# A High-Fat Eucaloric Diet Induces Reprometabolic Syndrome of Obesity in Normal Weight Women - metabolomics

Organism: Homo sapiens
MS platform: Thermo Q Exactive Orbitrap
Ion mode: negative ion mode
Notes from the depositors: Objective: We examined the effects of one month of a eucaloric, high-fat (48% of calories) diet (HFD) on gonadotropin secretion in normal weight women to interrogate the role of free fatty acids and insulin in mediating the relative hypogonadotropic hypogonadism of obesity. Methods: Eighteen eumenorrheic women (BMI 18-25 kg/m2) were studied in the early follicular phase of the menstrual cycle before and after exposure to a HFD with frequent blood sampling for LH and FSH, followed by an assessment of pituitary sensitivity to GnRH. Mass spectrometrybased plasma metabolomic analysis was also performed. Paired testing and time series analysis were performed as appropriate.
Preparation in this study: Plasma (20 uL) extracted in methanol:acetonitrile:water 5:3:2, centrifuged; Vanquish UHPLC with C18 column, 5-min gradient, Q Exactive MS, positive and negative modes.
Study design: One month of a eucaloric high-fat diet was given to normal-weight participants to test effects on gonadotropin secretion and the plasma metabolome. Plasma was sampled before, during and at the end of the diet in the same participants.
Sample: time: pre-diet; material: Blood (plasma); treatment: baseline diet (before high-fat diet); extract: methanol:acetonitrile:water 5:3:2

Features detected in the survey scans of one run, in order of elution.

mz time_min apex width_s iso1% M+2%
122.966 1.41 4.9e4 4 - -
294.904 1.41 4.5e4 2 - -
222.927 1.41 4.1e4 3 - -
182.988 1.41 3.4e4 5 - -
174.920 1.41 2.5e4 4 - -
272.922 1.41 2.1e4 2 - -
300.912 1.41 2.1e4 7 - -
246.898 1.41 2.1e4 2 - -
177.983 1.41 1.9e4 5 - -
216.888 1.41 1.4e4 17 - -
241.945 1.41 1.3e4 4 - -
242.942 1.41 1.1e4 3 - -
284.868 1.41 1.1e4 2 - -
184.949 1.42 2.4e5 3 - -
256.927 1.42 1.1e5 3 - -
163.967 1.42 5.0e4 4 - -
262.928 1.42 4.8e4 3 - -
270.943 1.42 4.6e4 3 - -
144.974 1.42 4.3e4 3 - -
244.875 1.42 3.9e4 3 - -
224.942 1.42 3.9e4 3 - -
230.948 1.42 2.3e4 2 - -
124.982 1.42 1.6e4 2 - -
186.929 1.42 1.5e4 2 - -
185.949 1.42 1.2e4 2 - -
190.954 1.43 3.7e5 3 - -
208.921 1.43 3.2e4 3 - -
246.890 1.43 2.2e4 4 - -
258.943 1.44 2.4e5 3 - -
326.930 1.44 1.6e5 3 - -
324.915 1.44 1.1e5 3 - -
230.955 1.44 9.8e4 4 - -
206.898 1.44 8.5e4 4 - -
272.959 1.44 7.8e4 3 - -
232.925 1.44 7.5e4 39 - -
392.902 1.44 5.8e4 2 - -
168.972 1.44 4.8e4 4 - -
296.920 1.44 4.1e4 3 - -
252.938 1.44 4.1e4 3 - -
330.915 1.44 3.5e4 3 - -
364.907 1.44 3.0e4 2 - -
338.930 1.44 2.9e4 3 - -
308.933 1.44 2.7e4 3 - -
126.993 1.44 2.7e4 8 - -
164.956 1.44 2.3e4 5 - -
178.980 1.44 1.6e4 4 - -
176.983 1.44 3.6e5 7 - -
286.938 1.44 3.5e5 3 5 -
220.965 1.44 2.8e5 4 - -
232.966 1.44 2.7e5 4 - -
356.941 1.44 1.1e5 3 - -
128.979 1.44 1.1e5 4 - -
102.955 1.44 1.1e5 5 - -
394.918 1.44 9.9e4 2 - -
244.971 1.44 9.5e4 5 - -
184.915 1.44 7.9e4 4 - -
274.886 1.44 4.2e4 3 - -
104.953 1.44 3.9e4 4 - -
460.890 1.44 3.7e4 3 - -
406.918 1.44 2.9e4 2 - -
322.949 1.44 2.5e4 3 - -
298.943 1.44 2.4e4 4 - -
320.925 1.44 2.1e4 2 - -
398.903 1.44 2.0e4 2 - -
162.030 1.44 1.8e4 36 - -
466.890 1.44 1.8e4 3 - -
344.896 1.44 1.7e4 2 - -
500.882 1.44 1.7e4 2 - -
344.931 1.44 1.7e4 3 - -
288.953 1.45 2.7e5 3 - -
354.925 1.45 2.6e5 3 8 -
370.957 1.45 1.4e5 3 - -
422.913 1.45 1.3e5 3 - -
218.963 1.45 9.5e4 3 - -
462.906 1.45 7.8e4 2 - -
129.975 1.45 3.3e4 4 - -
266.953 1.45 2.9e4 4 - -
126.904 1.45 1.5e4 13 - -
302.969 1.46 3.7e5 3 5 -
368.941 1.46 2.6e5 3 5 -
234.981 1.46 2.6e5 4 - -
300.953 1.46 2.4e5 4 - -
436.928 1.46 1.7e5 3 - -
384.972 1.46 1.6e5 4 - -
100.998 1.46 1.4e5 2 - -
398.952 1.46 1.3e5 4 - -
314.969 1.46 1.1e5 5 - -
490.901 1.46 9.1e4 3 - -
340.946 1.46 8.2e4 3 - -
476.921 1.46 7.8e4 2 - -
452.960 1.46 7.5e4 4 - -
466.939 1.46 7.4e4 4 - -
438.944 1.46 7.1e4 3 - -
408.934 1.46 6.7e4 3 - -
384.936 1.46 6.6e4 3 - -
229.019 1.46 5.9e4 2 - -
126.995 1.46 5.6e4 2 - -
558.888 1.46 5.6e4 2 - -
258.987 1.46 5.5e4 7 - -
544.909 1.46 5.1e4 3 - -
530.893 1.46 4.3e4 2 - -
422.949 1.46 4.0e4 3 - -
542.892 1.46 3.9e4 2 - -
424.929 1.46 3.8e4 3 - -
528.878 1.46 3.8e4 2 - -
452.924 1.46 3.5e4 3 - -
199.070 1.46 3.5e4 10 - -
312.959 1.46 2.9e4 5 - -
198.931 1.46 2.7e4 7 - -
596.865 1.46 2.5e4 3 - -
331.968 1.46 2.4e4 5 - -
474.905 1.46 2.3e4 2 - -
356.889 1.46 2.3e4 3 - -
664.852 1.46 2.2e4 1 - -
342.873 1.46 2.2e4 2 - -
626.876 1.46 2.0e4 2 - -
678.868 1.46 1.9e4 1 - -
137.054 1.46 1.6e4 39 - -
480.907 1.46 1.6e4 2 - -
506.932 1.46 1.5e4 2 - -
178.972 1.46 1.3e4 6 - -
382.957 1.46 1.8e5 4 - -
504.916 1.46 1.1e5 3 - -
246.981 1.46 9.9e4 6 - -
171.002 1.46 4.9e4 7 - -
612.896 1.46 4.1e4 3 - -
490.936 1.46 4.0e4 3 - -
598.880 1.46 3.1e4 2 - -
626.912 1.46 2.9e4 2 - -
610.880 1.46 2.7e4 3 - -
83.026 1.46 1.6e4 3 - -
640.891 1.47 3.6e4 3 - -
92.973 1.47 2.1e4 11 - -
520.947 1.47 1.7e4 2 - -
316.985 1.47 3.6e5 4 6 -
248.997 1.47 3.0e5 7 - -
316.948 1.47 1.9e5 5 - -
450.944 1.47 1.3e5 4 - -
518.932 1.47 1.0e5 4 - -
142.995 1.47 8.9e4 17 - -
548.942 1.47 6.5e4 3 - -
116.971 1.47 6.2e4 9 - -
572.904 1.47 6.0e4 3 - -
654.907 1.47 5.1e4 3 - -
73.015 1.47 4.8e4 35 - -
558.924 1.47 3.1e4 3 - -
534.926 1.47 3.1e4 3 - -
504.952 1.47 2.6e4 3 - -
640.927 1.47 2.2e4 3 - -
708.879 1.47 2.1e4 3 - -
140.979 1.47 2.0e4 6 - -
93.990 1.47 1.9e4 4 - -
154.996 1.47 1.7e4 6 - -
330.964 1.48 3.5e5 6 - -
331.000 1.48 3.3e5 7 - -
412.967 1.48 2.2e5 6 9 -
398.988 1.48 1.6e5 4 10 -
396.972 1.48 1.3e5 5 - -
480.955 1.48 1.1e5 4 - -
532.947 1.48 1.1e5 4 - -
464.960 1.48 1.0e5 4 - -
478.975 1.48 8.5e4 7 - -
466.976 1.48 7.4e4 3 - -
586.919 1.48 7.3e4 3 - -
480.991 1.48 6.7e4 6 - -
668.923 1.48 6.2e4 3 - -
328.985 1.48 4.9e4 6 - -
630.946 1.48 3.9e4 4 - -
722.894 1.48 3.6e4 2 - -
736.910 1.48 2.5e4 3 - -
548.978 1.48 2.2e4 2 - -
804.898 1.48 2.0e4 1 - -
494.970 1.49 1.8e5 7 - -
546.963 1.49 1.0e5 5 - -
600.935 1.49 8.2e4 3 - -
562.958 1.49 7.4e4 4 - -
682.938 1.49 6.1e4 4 - -
326.975 1.49 4.0e4 12 - -
750.926 1.49 3.1e4 4 - -
616.930 1.49 2.6e4 3 - -
712.949 1.49 2.2e4 3 - -
548.921 1.49 2.0e4 4 - -
518.968 1.49 1.8e4 3 - -
413.004 1.49 1.4e5 8 - -
576.973 1.49 1.1e5 8 - -
410.988 1.49 8.0e4 8 - -
614.951 1.49 7.6e4 4 - -
644.962 1.49 6.1e4 4 - -
764.942 1.49 4.4e4 4 - -
476.965 1.49 3.3e4 7 - -
832.929 1.49 3.1e4 2 - -
586.956 1.49 2.0e4 3 - -
394.962 1.49 2.0e4 5 - -
818.913 1.49 1.9e4 3 - -
696.954 1.50 5.3e4 5 - -
263.980 1.50 4.4e4 7 - -
462.950 1.50 2.6e4 4 - -
118.968 1.50 2.3e4 8 - -
131.035 1.50 2.2e4 5 - -
346.984 1.50 2.1e4 3 - -
